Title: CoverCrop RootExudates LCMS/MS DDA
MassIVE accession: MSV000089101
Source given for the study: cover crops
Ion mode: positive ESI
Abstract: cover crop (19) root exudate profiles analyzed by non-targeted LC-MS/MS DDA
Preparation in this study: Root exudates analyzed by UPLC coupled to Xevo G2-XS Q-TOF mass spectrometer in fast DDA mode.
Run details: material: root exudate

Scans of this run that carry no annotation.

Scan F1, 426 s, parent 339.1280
# m/e | I
86.0559 | 343
93.0706 | 448
95.0852 | 433
95.0921 | 612
119.0929 | 552
125.0292 | 433
131.0844 | 582
132.0587 | 537
150.0889 | 448
151.1129 | 373
170.1209 | 388
178.1293 | 522
180.9614 | 328
181.0615 | 358
187.1497 | 403
193.1033 | 388
197.1355 | 433
203.0648 | 418
206.0952 | 328
211.0414 | 343
222.1571 | 642
226.1035 | 477
227.1248 | 493
240.1229 | 537
244.9796 | 537
253.1088 | 537
253.1232 | 463
261.0934 | 627
268.1358 | 418
280.2264 | 433
291.0922 | 403
299.2401 | 764
307.0877 | 433
322.0606 | 373
322.1231 | 373
327.1919 | 1000

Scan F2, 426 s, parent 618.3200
# m/e | I
89.0603 | 296
133.0903 | 309
215.0192 | 321
216.0985 | 469
227.1171 | 444
234.1762 | 481
265.1179 | 554
266.1189 | 554
310.0294 | 346
328.8033 | 370
337.1160 | 333
397.6821 | 346
404.0926 | 444
412.2598 | 568
430.1624 | 321
444.2919 | 370
469.2331 | 333
480.2574 | 444
490.6614 | 358
491.2919 | 296
492.2642 | 296
509.6912 | 346
537.2054 | 296
537.2944 | 321
561.1992 | 938
562.2978 | 296
564.0510 | 407
573.1738 | 654
575.1895 | 543
583.8364 | 469
589.3187 | 917
589.8439 | 420
591.1024 | 296
600.3071 | 309
601.3001 | 309
609.8408 | 1000

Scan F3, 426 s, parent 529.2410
# m/e | I
81.0709 | 440
131.0898 | 300
133.0980 | 470
134.0618 | 660
143.0225 | 420
145.0693 | 320
147.1119 | 260
149.0254 | 340
163.0875 | 270
211.1758 | 280
240.1783 | 340
246.1535 | 260
248.9181 | 290
251.1639 | 300
255.1241 | 490
256.1544 | 480
259.1515 | 290
261.1301 | 260
274.1695 | 320
279.0952 | 420
286.1417 | 340
293.2048 | 280
297.1772 | 380
301.1186 | 1000
305.1379 | 600
319.2513 | 270
367.1958 | 320
369.1667 | 520
384.2471 | 470
387.1496 | 360
389.1624 | 330
398.2348 | 340
405.1681 | 270
447.0480 | 270
470.1271 | 270
489.2418 | 910

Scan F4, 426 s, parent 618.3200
# m/e | I
107.0553 | 373
117.0935 | 783
121.0258 | 337
199.1058 | 337
235.1573 | 397
265.1193 | 963
267.9926 | 687
280.1396 | 361
303.1706 | 626
317.1751 | 397
323.1897 | 446
375.1507 | 397
380.1540 | 325
386.1886 | 434
391.1555 | 470
397.6880 | 458
399.6913 | 349
403.1147 | 397
413.1264 | 783
414.5016 | 373
436.1453 | 397
439.1769 | 397
445.3050 | 506
446.0872 | 373
457.1639 | 542
473.1499 | 638
500.7792 | 349
532.2675 | 1000
535.0073 | 578
535.7740 | 337
537.2480 | 626
563.8279 | 325
580.3180 | 578
589.3330 | 411
601.3193 | 506
609.3454 | 572

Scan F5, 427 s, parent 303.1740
# m/e | I
81.0069 | 77
83.0104 | 130
83.0870 | 72
95.0882 | 90
105.0663 | 61
112.1120 | 154
113.0609 | 1000
113.1173 | 125
122.0261 | 104
124.9887 | 101
132.0830 | 171
134.0675 | 98
137.0008 | 64
139.0163 | 85
148.0742 | 64
148.9715 | 64
150.0885 | 233
150.1019 | 109
162.1097 | 119
164.1332 | 80
171.1177 | 66
173.0082 | 66
176.9632 | 130
192.0834 | 85
201.1370 | 130
220.0945 | 72
220.9695 | 80
221.0972 | 82
229.1632 | 101
257.2666 | 130
258.2517 | 66
260.1117 | 335
262.1056 | 101
262.1604 | 64
285.2141 | 164
285.3057 | 69

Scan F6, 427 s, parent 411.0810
# m/e | I
112.0466 | 211
118.0889 | 113
144.0867 | 97
145.0264 | 149
149.0233 | 1000
149.0315 | 290
156.9821 | 97
189.0515 | 337
200.1246 | 143
205.0579 | 230
207.0637 | 143
225.0771 | 172
227.0568 | 216
227.0640 | 98
228.0715 | 230
236.0978 | 113
252.0777 | 91
253.0293 | 113
263.0867 | 157
263.0969 | 199
265.1075 | 117
291.1979 | 139
311.0674 | 130
335.1215 | 110
337.0703 | 169
351.1381 | 260
351.1608 | 105
353.0636 | 778
353.0804 | 146
354.0807 | 195
354.1036 | 101
366.1971 | 175
369.1694 | 136
371.1857 | 409
393.2617 | 97
394.2537 | 139

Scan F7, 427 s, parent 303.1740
# m/e | I
84.0475 | 106
111.1130 | 84
112.1132 | 895
113.0581 | 1000
113.1167 | 165
131.0835 | 143
132.0771 | 88
135.0826 | 176
140.1111 | 132
149.1263 | 99
150.0884 | 308
154.1200 | 147
164.1081 | 99
180.0988 | 135
181.0669 | 110
183.0740 | 88
192.9922 | 84
204.1886 | 99
214.1476 | 88
216.1367 | 95
220.1977 | 103
221.0549 | 158
222.1192 | 143
228.0891 | 117
235.0655 | 143
240.0986 | 106
243.1160 | 161
257.1630 | 103
259.9616 | 88
260.1042 | 194
260.1175 | 326
274.1133 | 95
275.9701 | 88
286.1822 | 227
286.2548 | 180
288.1775 | 242

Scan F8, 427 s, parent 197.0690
# m/e | I
91.0600 | 64
91.9980 | 41
93.0716 | 47
97.0108 | 43
98.9652 | 41
101.0011 | 41
102.0087 | 47
107.0489 | 47
109.0638 | 57
111.0223 | 41
112.0282 | 33
112.0323 | 78
115.9766 | 55
116.1096 | 43
123.0343 | 49
127.9584 | 39
140.0302 | 1000
141.0240 | 40
141.0340 | 177
141.0430 | 55
141.0649 | 39
142.0764 | 57
152.0618 | 66
153.0252 | 49
153.0343 | 37
153.0731 | 37
154.0310 | 49
154.0438 | 57
154.0678 | 39
154.0841 | 60
156.0720 | 123
156.0937 | 57
167.0898 | 37
179.0737 | 41
183.1017 | 49

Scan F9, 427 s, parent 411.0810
# m/e | I
98.9865 | 73
115.0610 | 90
121.0329 | 76
135.0867 | 71
149.0241 | 1000
150.0251 | 82
150.0342 | 64
150.0411 | 67
179.1104 | 78
189.0552 | 198
189.0635 | 159
205.0535 | 88
221.1177 | 78
224.1724 | 57
225.0811 | 61
245.0993 | 78
247.0990 | 80
263.1186 | 59
289.0991 | 59
298.1562 | 63
309.1826 | 86
311.0503 | 222
311.0623 | 131
313.0654 | 71
351.1463 | 195
352.9932 | 84
353.0281 | 61
353.0642 | 292
353.0789 | 533
356.2541 | 102
370.1508 | 118
370.1719 | 61
371.1339 | 145
378.2065 | 71
379.1371 | 118
384.1482 | 67

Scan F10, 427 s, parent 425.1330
# m/e | I
83.0514 | 102
95.0932 | 99
104.0639 | 95
113.1047 | 161
135.1238 | 179
152.1192 | 95
158.0627 | 95
160.0101 | 179
161.0521 | 95
167.1314 | 146
169.1351 | 146
177.0822 | 142
192.0887 | 117
206.0509 | 102
225.0242 | 239
229.0463 | 95
238.1762 | 99
239.0403 | 102
240.2362 | 106
243.0430 | 609
255.1543 | 316
255.1616 | 158
262.0208 | 120
277.2341 | 99
300.1455 | 99
323.1555 | 117
326.1364 | 95
339.1718 | 109
344.6720 | 106
346.2441 | 142
367.1156 | 277
368.1947 | 113
384.0958 | 109
385.1202 | 150
385.1418 | 1000
407.1968 | 226

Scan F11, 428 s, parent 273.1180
# m/e | I
70.0711 | 29
91.0496 | 20
115.0516 | 33
115.0578 | 42
116.0607 | 21
117.0615 | 33
117.0683 | 131
122.1156 | 16
128.0655 | 22
129.0707 | 211
131.0469 | 14
131.0857 | 21
143.0863 | 68
143.0937 | 31
145.0661 | 1000
145.1029 | 14
146.0681 | 75
155.0903 | 66
156.0831 | 13
157.0656 | 98
157.1131 | 22
167.0872 | 26
171.0805 | 316
171.1168 | 15
172.0844 | 30
188.1450 | 33
189.0475 | 13
199.0848 | 20
199.1213 | 26
203.1793 | 13
205.0612 | 13
227.1402 | 25
228.1492 | 22
232.1594 | 29
255.1531 | 15
257.1403 | 15

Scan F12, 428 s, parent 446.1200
# m/e | I
149.0234 | 932
150.0265 | 51
166.0623 | 69
181.0461 | 46
189.0501 | 81
189.0600 | 143
190.0636 | 113
205.0477 | 237
205.0540 | 94
207.0650 | 1000
213.0914 | 56
219.0964 | 46
223.0637 | 42
263.0887 | 162
263.1032 | 220
297.0403 | 201
311.0571 | 94
311.0667 | 121
319.1949 | 53
345.1963 | 81
346.2008 | 79
347.1041 | 41
347.1524 | 84
353.0675 | 386
353.0835 | 107
354.0767 | 72
355.0752 | 152
355.0889 | 329
356.0980 | 81
363.1441 | 42
365.1413 | 48
369.1000 | 109
369.1134 | 61
410.2023 | 41
411.1025 | 61
414.7135 | 45

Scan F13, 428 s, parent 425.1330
# m/e | I
81.0660 | 85
83.0493 | 79
97.0725 | 178
105.0429 | 99
133.0503 | 155
144.1474 | 79
161.0634 | 137
197.0694 | 134
197.8252 | 131
198.0323 | 157
201.0903 | 259
207.1374 | 96
222.1845 | 134
225.0229 | 200
226.2524 | 76
233.1567 | 82
242.0289 | 93
243.0284 | 426
244.0456 | 102
255.1532 | 187
265.0992 | 85
265.1648 | 85
267.0885 | 76
269.1547 | 134
286.0191 | 128
297.1585 | 114
319.1539 | 76
325.1578 | 76
334.0537 | 87
366.1092 | 87
384.1269 | 128
385.1396 | 1000
385.1655 | 359
385.2597 | 292
386.1329 | 79
408.1937 | 79

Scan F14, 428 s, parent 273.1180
# m/e | I
65.0371 | 14
84.0802 | 14
91.0516 | 18
105.0719 | 14
107.0748 | 35
107.0864 | 14
115.0207 | 41
115.0517 | 42
115.0581 | 38
117.0697 | 215
118.0758 | 21
123.0091 | 20
128.0618 | 54
129.0696 | 119
129.0786 | 20
131.0471 | 27
131.0943 | 22
133.1028 | 18
134.0979 | 26
142.9422 | 15
144.0879 | 19
145.0652 | 1000
146.0659 | 78
157.0660 | 181
168.0902 | 27
171.0768 | 151
171.0855 | 167
172.0841 | 28
172.0932 | 54
177.1182 | 31
185.0913 | 22
209.1373 | 69
217.0450 | 16
217.1039 | 16
226.0840 | 15
256.1736 | 55

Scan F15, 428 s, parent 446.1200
# m/e | I
121.0263 | 67
149.0243 | 817
150.0226 | 52
150.0327 | 76
189.0552 | 249
203.1070 | 96
205.0473 | 331
205.0598 | 80
207.0665 | 1000
210.1957 | 44
222.0979 | 45
254.0498 | 45
263.0888 | 273
263.1056 | 55
263.1436 | 48
264.0932 | 68
265.1125 | 83
297.0424 | 348
297.0537 | 80
311.0569 | 156
323.0656 | 45
345.2005 | 45
346.1953 | 141
347.1473 | 72
347.1620 | 56
353.0553 | 119
353.0722 | 311
355.0809 | 229
356.0943 | 60
364.1364 | 93
364.1506 | 47
364.1676 | 43
369.0944 | 73
383.1552 | 50
393.0475 | 46
411.1092 | 120

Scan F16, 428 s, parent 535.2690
# m/e | I
89.0687 | 37
100.0745 | 30
155.1273 | 65
156.0926 | 36
207.0728 | 58
229.0462 | 53
265.1028 | 111
265.1229 | 83
290.2484 | 45
302.1282 | 35
305.1895 | 62
310.1434 | 30
317.1285 | 34
390.1099 | 34
395.1005 | 63
396.7224 | 30
397.1345 | 30
406.2003 | 42
407.1797 | 30
417.1638 | 31
422.2178 | 67
436.2761 | 52
440.2425 | 75
453.1496 | 51
456.3427 | 50
456.3625 | 338
457.2869 | 44
459.2451 | 52
467.0576 | 39
485.3285 | 35
494.2090 | 45
498.2332 | 62
523.2817 | 31
526.2463 | 37
526.2743 | 63
535.2764 | 1000

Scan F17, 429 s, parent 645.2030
# m/e | I
84.0547 | 35
133.0888 | 39
149.0222 | 185
149.0318 | 64
157.0503 | 105
189.0565 | 45
189.0728 | 51
207.0670 | 1000
208.0658 | 114
229.0410 | 35
247.0951 | 248
252.1919 | 40
265.1030 | 82
265.1154 | 57
266.1197 | 60
277.0716 | 92
277.0837 | 184
297.0454 | 36
303.1909 | 37
305.0618 | 42
335.1012 | 43
413.1149 | 125
413.1285 | 47
453.1691 | 38
475.1088 | 35
490.1853 | 36
541.1733 | 72
547.3499 | 37
562.2662 | 49
563.2780 | 37
565.1361 | 36
569.1669 | 40
581.3674 | 50
587.2009 | 36
610.3226 | 45
627.2089 | 38

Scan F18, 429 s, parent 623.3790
# m/e | I
133.1055 | 336
149.0228 | 765
162.0859 | 464
166.0830 | 371
181.0331 | 348
198.1224 | 487
207.0652 | 1000
210.1560 | 394
227.0915 | 452
252.0976 | 301
266.0993 | 638
267.1140 | 338
283.1222 | 580
319.1499 | 417
326.2896 | 417
335.1935 | 649
345.2401 | 325
400.1724 | 742
413.1200 | 475
414.1506 | 406
415.1196 | 394
424.0696 | 301
435.2143 | 394
442.2657 | 649
486.2153 | 325
508.2343 | 615
542.1681 | 742
547.6390 | 383
555.8878 | 580
587.2689 | 383
588.1724 | 441
588.4068 | 348
605.3223 | 325
606.2936 | 313
607.2084 | 510

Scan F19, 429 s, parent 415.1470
# m/e | I
81.0711 | 158
91.0528 | 239
95.0498 | 326
100.1117 | 152
122.0683 | 130
123.0820 | 217
127.0455 | 152
129.0618 | 217
145.9928 | 130
149.0260 | 446
155.8767 | 136
164.0832 | 147
189.0580 | 228
191.1081 | 196
227.1548 | 169
235.1436 | 266
237.1009 | 141
238.2139 | 141
244.1012 | 136
245.1886 | 217
250.1470 | 141
265.2211 | 1000
294.2459 | 136
299.1020 | 424
311.1512 | 272
315.1547 | 169
334.8440 | 200
359.1519 | 342
369.2852 | 147
374.1974 | 141
375.1540 | 695
375.1714 | 308
375.2186 | 271
375.2284 | 158
406.3051 | 163
408.4834 | 169

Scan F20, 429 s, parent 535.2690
# m/e | I
108.0441 | 317
133.0980 | 207
142.0576 | 186
161.0967 | 227
199.1115 | 193
207.0678 | 532
226.0338 | 193
228.1099 | 303
230.0569 | 200
249.1248 | 214
279.1499 | 200
287.1420 | 283
357.1755 | 207
359.2123 | 365
360.1570 | 179
367.2156 | 255
392.0776 | 214
396.0794 | 179
425.2748 | 235
431.7130 | 179
433.2438 | 186
435.1319 | 310
436.1085 | 255
451.2120 | 331
453.1921 | 179
456.3648 | 1000
473.2838 | 193
477.2851 | 283
485.1427 | 179
491.2649 | 276
517.2982 | 207
526.2576 | 193
526.7841 | 352

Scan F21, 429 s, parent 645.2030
# m/e | I
149.0191 | 107
150.0289 | 55
157.0467 | 53
167.0351 | 44
207.0567 | 282
207.0667 | 1000
208.0753 | 94
215.1019 | 49
247.0948 | 285
253.1370 | 48
265.1061 | 175
266.1150 | 160
277.0721 | 86
305.0653 | 52
332.1201 | 92
355.0831 | 92
363.1159 | 52
387.1793 | 61
389.6637 | 53
413.1200 | 181
423.1465 | 55
457.1123 | 45
471.1639 | 63
492.2508 | 98
511.2571 | 85
522.1567 | 53
525.2454 | 59
527.2036 | 53
580.2682 | 44
587.1609 | 52
606.2119 | 45
616.0703 | 49
623.8412 | 53
624.3428 | 53
628.2715 | 53
628.3208 | 83

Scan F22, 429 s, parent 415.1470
# m/e | I
97.0643 | 570
101.0646 | 609
107.0874 | 531
125.0983 | 516
155.0527 | 375
161.0827 | 375
175.0408 | 453
178.9889 | 375
181.0991 | 781
205.1215 | 390
207.0595 | 766
207.2109 | 406
209.1109 | 406
211.1008 | 484
212.1040 | 516
213.1555 | 390
217.1349 | 578
221.1459 | 516
237.0751 | 406
253.0731 | 375
255.1460 | 516
266.1236 | 516
269.0735 | 516
293.1100 | 609
297.2466 | 1000
315.1537 | 562
334.8447 | 562
338.1475 | 422
358.1436 | 390
375.1913 | 388
375.2229 | 438
375.2409 | 531
380.2110 | 922
383.1466 | 406
398.3007 | 578
415.1433 | 509

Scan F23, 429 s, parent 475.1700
# m/e | I
97.0986 | 11
97.1104 | 40
125.0947 | 17
135.0822 | 14
149.0244 | 14
151.1190 | 17
167.1524 | 12
171.1011 | 42
171.1125 | 15
193.1174 | 16
207.0661 | 15
229.1441 | 168
230.1440 | 14
247.0578 | 1000
247.1142 | 10
248.0605 | 52
251.1223 | 10
265.1125 | 30
393.2770 | 17
397.2152 | 24
405.0967 | 12

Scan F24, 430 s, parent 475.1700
# m/e | I
100.1156 | 19
105.0701 | 12
121.0973 | 10
125.0940 | 37
149.0247 | 13
161.0944 | 11
171.0982 | 13
171.1058 | 23
172.0124 | 14
189.0272 | 10
212.1428 | 10
229.1435 | 109
229.1573 | 16
230.1487 | 12
247.0581 | 1000
248.0609 | 45
248.0727 | 13
251.1298 | 22
275.1791 | 14
296.1427 | 11
357.2100 | 11
393.1564 | 11
457.3488 | 14

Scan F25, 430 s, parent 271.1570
# m/e | I
63.0273 | 350
83.0524 | 633
93.9710 | 367
96.0459 | 317
113.0566 | 317
117.0715 | 417
121.0397 | 317
131.0849 | 666
147.0436 | 333
150.0931 | 350
155.0913 | 950
156.0801 | 333
157.0355 | 583
157.0948 | 367
160.1124 | 500
161.0996 | 317
161.1316 | 400
168.0015 | 533
171.0765 | 333
173.0678 | 883
182.1022 | 317
185.0921 | 400
188.1427 | 734
189.0230 | 367
190.1340 | 650
195.1196 | 417
197.1384 | 450
199.1182 | 534
200.1460 | 333
214.0999 | 333
214.1655 | 333
230.1488 | 1000
242.1841 | 600
253.2015 | 367
254.1907 | 350
254.2046 | 933

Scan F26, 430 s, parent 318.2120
# m/e | I
91.0532 | 55
105.0354 | 70
119.0912 | 61
122.1090 | 39
125.0985 | 69
141.0608 | 40
146.1099 | 42
162.0587 | 37
169.0741 | 106
171.1158 | 46
181.1310 | 42
183.0798 | 37
187.1195 | 51
188.0764 | 78
189.1344 | 60
191.1035 | 46
194.1389 | 115
204.1506 | 45
204.1737 | 49
220.8815 | 37
230.1128 | 54
230.1557 | 45
236.1659 | 1000
237.1654 | 117
241.1796 | 42
243.1320 | 82
248.0966 | 72
249.1248 | 42
260.1128 | 43
263.1467 | 60
271.1782 | 54
273.1076 | 43
275.2190 | 37
278.6895 | 70
300.1322 | 75
318.2130 | 60

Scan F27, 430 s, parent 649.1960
# m/e | I
171.0045 | 185
205.0561 | 281
207.0612 | 753
251.1362 | 153
263.1722 | 230
265.1033 | 1000
266.1045 | 402
266.1170 | 281
270.0890 | 153
279.1082 | 160
306.8929 | 172
335.1114 | 153
355.0828 | 166
363.1957 | 160
366.1075 | 191
371.1473 | 389
390.2113 | 325
403.1114 | 217
403.1531 | 300
422.1199 | 185
435.1388 | 652
436.1385 | 434
438.2180 | 262
440.0782 | 172
471.1613 | 344
475.0898 | 179
475.1531 | 332
479.1682 | 274
484.3711 | 185
486.9795 | 332
488.1198 | 217
493.1668 | 166
599.9363 | 160
608.2833 | 185
631.1533 | 414
633.2581 | 179

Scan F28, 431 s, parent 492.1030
# m/e | I
91.0555 | 25
117.0664 | 18
121.0327 | 31
127.0825 | 18
131.0681 | 21
143.1117 | 25
149.0246 | 109
161.1389 | 18
177.1174 | 40
187.0299 | 18
189.0518 | 53
207.0665 | 321
208.0676 | 50
209.0879 | 28
210.0909 | 20
212.1164 | 20
230.1151 | 20
265.1092 | 1000
266.1154 | 75
266.1266 | 25
268.0562 | 21
274.1473 | 27
305.1499 | 19
357.0975 | 19
388.2259 | 27
391.1850 | 23
391.2183 | 19
394.2332 | 24
410.2583 | 35
416.0445 | 18
418.2480 | 27
439.2004 | 20
443.6919 | 36
451.1756 | 31
457.2876 | 25
474.3535 | 21

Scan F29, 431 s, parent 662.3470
# m/e | I
117.0923 | 247
149.0234 | 112
149.0313 | 83
175.0086 | 68
181.0896 | 64
207.0680 | 659
208.0800 | 56
221.1353 | 51
223.1459 | 46
233.1804 | 61
234.1972 | 117
263.1017 | 74
265.1086 | 1000
266.1146 | 47
277.0730 | 46
283.1104 | 55
303.1734 | 49
305.0712 | 56
323.1478 | 52
327.0897 | 46
415.2838 | 42
430.1644 | 76
453.1194 | 59
464.2562 | 42
510.2116 | 51
515.9261 | 47
525.1699 | 86
526.3274 | 79
529.2919 | 71
550.7375 | 54
599.8419 | 46
600.3063 | 64
645.1888 | 59
645.2338 | 49
654.8405 | 44
662.3515 | 810

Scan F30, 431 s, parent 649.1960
# m/e | I
197.1302 | 231
207.0625 | 365
215.0937 | 354
219.0354 | 321
229.0462 | 321
251.0892 | 255
265.0991 | 1000
265.1110 | 924
269.0989 | 823
270.1091 | 346
291.1032 | 231
370.1726 | 255
373.1970 | 214
413.2180 | 379
428.7142 | 222
435.1315 | 338
436.1281 | 313
443.1230 | 313
461.1824 | 206
476.1104 | 296
484.1930 | 305
520.2340 | 362
533.1058 | 222
537.3174 | 239
538.1991 | 346
547.2891 | 222
568.2931 | 214
586.3455 | 239
591.1634 | 263
592.0654 | 214
603.0472 | 527
603.2166 | 247
620.7999 | 436
631.1484 | 306
632.1479 | 461
632.2398 | 222

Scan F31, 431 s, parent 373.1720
# m/e | I
145.0179 | 238
150.0643 | 406
152.0826 | 455
153.0943 | 337
157.1012 | 436
158.0888 | 406
175.0418 | 317
175.1423 | 663
179.0994 | 238
182.1133 | 248
183.0939 | 396
185.1397 | 248
198.0910 | 267
205.0985 | 455
226.0392 | 257
228.1749 | 366
238.1219 | 238
247.1456 | 852
260.2228 | 455
265.2203 | 643
266.9981 | 248
267.9980 | 248
269.1277 | 406
297.1464 | 267
298.1825 | 713
310.0930 | 238
311.2046 | 1000
323.2397 | 248
330.2079 | 396
330.2378 | 446
332.2372 | 515
333.1772 | 934
333.1936 | 416
343.1753 | 356
349.1346 | 297
373.1718 | 367

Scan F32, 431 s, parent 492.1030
# m/e | I
122.0948 | 23
128.1078 | 33
149.0234 | 99
174.1018 | 21
207.0422 | 20
207.0672 | 224
210.1218 | 38
211.1739 | 29
225.0439 | 27
228.0301 | 25
229.0511 | 31
229.0638 | 34
260.1281 | 35
265.1084 | 1000
266.1101 | 94
302.1790 | 30
305.1490 | 25
319.1522 | 36
325.1779 | 25
327.1706 | 25
340.1615 | 43
345.1219 | 20
351.1319 | 50
355.2988 | 20
357.1827 | 25
362.1625 | 19
363.1782 | 57
366.1590 | 31
370.1414 | 34
373.1821 | 25
383.1432 | 23
391.1561 | 20
404.9843 | 23
405.2553 | 35
443.1357 | 23
474.2482 | 30

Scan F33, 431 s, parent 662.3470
# m/e | I
117.0922 | 144
133.0895 | 106
143.1137 | 102
175.1345 | 122
207.0653 | 898
247.0995 | 90
254.1466 | 74
265.1003 | 496
265.1135 | 79
265.1310 | 63
266.1104 | 74
272.1647 | 97
286.1442 | 79
309.2290 | 95
327.2073 | 104
338.1598 | 77
340.2803 | 126
362.1343 | 72
393.2195 | 104
400.2594 | 59
436.1391 | 54
471.1663 | 70
479.1341 | 54
494.1248 | 59
521.6162 | 135
537.1348 | 59
545.2927 | 54
548.1481 | 56
563.2473 | 65
606.6156 | 74
621.2581 | 149
644.1827 | 52
645.3026 | 54
662.3495 | 1000

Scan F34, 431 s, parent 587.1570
# m/e | I
99.0072 | 34
117.0942 | 25
129.0574 | 33
133.0300 | 26
149.0234 | 509
149.0321 | 131
150.0297 | 25
157.0522 | 266
170.1237 | 34
175.0572 | 41
175.0666 | 29
189.0518 | 140
207.0656 | 1000
208.0696 | 93
247.0951 | 120
265.1145 | 44
277.0718 | 67
297.0346 | 81
297.0514 | 38
335.1093 | 29
335.1322 | 33
348.1940 | 40
355.0868 | 443
377.0945 | 32
387.2693 | 41
395.1107 | 56
413.1227 | 279
413.1383 | 156
414.1263 | 158
431.1336 | 28
432.1620 | 24
453.0753 | 26
453.1597 | 39
454.1555 | 42
493.2896 | 39
569.2497 | 61

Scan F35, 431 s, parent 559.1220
# m/e | I
149.0234 | 257
179.0305 | 1000
179.0396 | 654
207.0667 | 324
207.0779 | 112
229.0464 | 137
237.0624 | 147
237.0716 | 297
247.0951 | 101
248.0745 | 170
265.1045 | 139
265.1161 | 233
275.2094 | 201
305.0667 | 134
322.3011 | 129
336.1765 | 210
363.1059 | 497
363.1201 | 268
364.1036 | 126
364.1180 | 232
364.1388 | 92
385.0922 | 549
386.0968 | 263
394.2449 | 182
403.0908 | 109
410.2809 | 84
421.1436 | 139
421.1595 | 206
463.0729 | 87
483.2744 | 140
501.1370 | 159
531.1590 | 87
531.2869 | 148
542.2767 | 89
550.3078 | 92
551.2960 | 103

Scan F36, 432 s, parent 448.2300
# m/e | I
123.1197 | 72
147.0107 | 69
149.0306 | 69
149.0675 | 86
152.9318 | 86
165.0256 | 93
177.1025 | 69
188.9207 | 91
196.1736 | 74
207.0679 | 330
208.9725 | 67
221.1147 | 155
223.0839 | 72
225.0948 | 67
229.0399 | 159
229.0495 | 452
248.1323 | 96
277.1550 | 129
283.1040 | 134
286.1060 | 103
297.0499 | 327
307.1975 | 136
317.1201 | 79
321.1361 | 90
331.1689 | 100
337.0210 | 519
363.1284 | 86
366.1570 | 76
372.0610 | 91
387.1693 | 74
393.0877 | 1000
402.2587 | 98
417.3026 | 69
430.2006 | 86
431.2721 | 112
448.2276 | 95

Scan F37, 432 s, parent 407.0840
# m/e | I
107.0888 | 78
121.0999 | 68
148.0436 | 68
149.0151 | 94
149.0249 | 312
149.0330 | 120
150.0265 | 84
171.0027 | 296
171.0133 | 78
177.1245 | 51
177.1628 | 55
185.0613 | 148
190.0475 | 66
192.0946 | 57
207.0643 | 504
207.0761 | 77
208.0680 | 193
217.1048 | 57
220.1175 | 62
229.0475 | 1000
230.0535 | 88
235.2110 | 55
239.1826 | 80
249.0875 | 80
281.0009 | 60
282.0982 | 64
305.1845 | 175
325.0710 | 64
326.1647 | 84
326.1868 | 88
339.0834 | 62
349.1781 | 72
361.1994 | 62
366.1726 | 53
366.1887 | 57
389.2462 | 70

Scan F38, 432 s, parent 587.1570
# m/e | I
149.0195 | 79
149.0282 | 215
156.1006 | 29
157.0513 | 153
175.0589 | 60
175.0695 | 44
175.0778 | 30
189.0536 | 140
189.0646 | 53
207.0647 | 1000
208.0699 | 77
247.0312 | 50
247.0971 | 229
277.0721 | 104
297.1826 | 40
305.0715 | 33
335.1149 | 42
337.0708 | 31
339.0883 | 34
339.1005 | 45
355.0654 | 55
355.0822 | 400
371.1121 | 42
373.0919 | 32
374.1874 | 36
381.1324 | 30
413.1247 | 362
413.1434 | 63
414.1278 | 110
453.1500 | 45
453.1794 | 33
483.1203 | 28
485.2672 | 32
529.1372 | 42
541.1768 | 37
558.2921 | 38

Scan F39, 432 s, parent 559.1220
# m/e | I
113.0919 | 74
125.0550 | 98
143.1121 | 71
149.0196 | 101
149.0292 | 69
153.0591 | 83
157.0490 | 115
179.0321 | 1000
179.0409 | 305
180.0431 | 167
189.1689 | 69
207.0651 | 93
215.0990 | 69
229.0470 | 437
237.0726 | 142
238.1461 | 76
247.0934 | 172
247.1115 | 213
265.1083 | 521
265.1190 | 222
305.0647 | 130
336.1667 | 125
363.1089 | 599
364.1231 | 140
380.2743 | 83
385.0775 | 95
385.0943 | 602
403.1114 | 171
421.1520 | 206
421.2160 | 69
443.1277 | 184
455.1656 | 96
501.1006 | 113
502.1882 | 118
514.3029 | 69
542.2568 | 73

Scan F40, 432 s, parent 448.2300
# m/e | I
85.0423 | 103
124.0821 | 112
133.0889 | 106
139.1108 | 115
149.0256 | 226
173.0879 | 119
184.0852 | 83
188.0393 | 99
207.0699 | 183
215.0667 | 115
229.0484 | 1000
229.0625 | 374
243.1571 | 186
246.0964 | 90
247.1777 | 106
263.0299 | 128
279.0528 | 157
282.2585 | 96
283.0904 | 115
284.2130 | 122
285.1815 | 122
337.0223 | 810
337.0382 | 191
349.2052 | 106
361.2313 | 273
366.0510 | 154
366.1703 | 125
366.2325 | 87
393.0868 | 762
393.1050 | 232
402.2610 | 154
404.2357 | 99
407.1738 | 125
413.7372 | 212
417.2492 | 119
431.1631 | 99
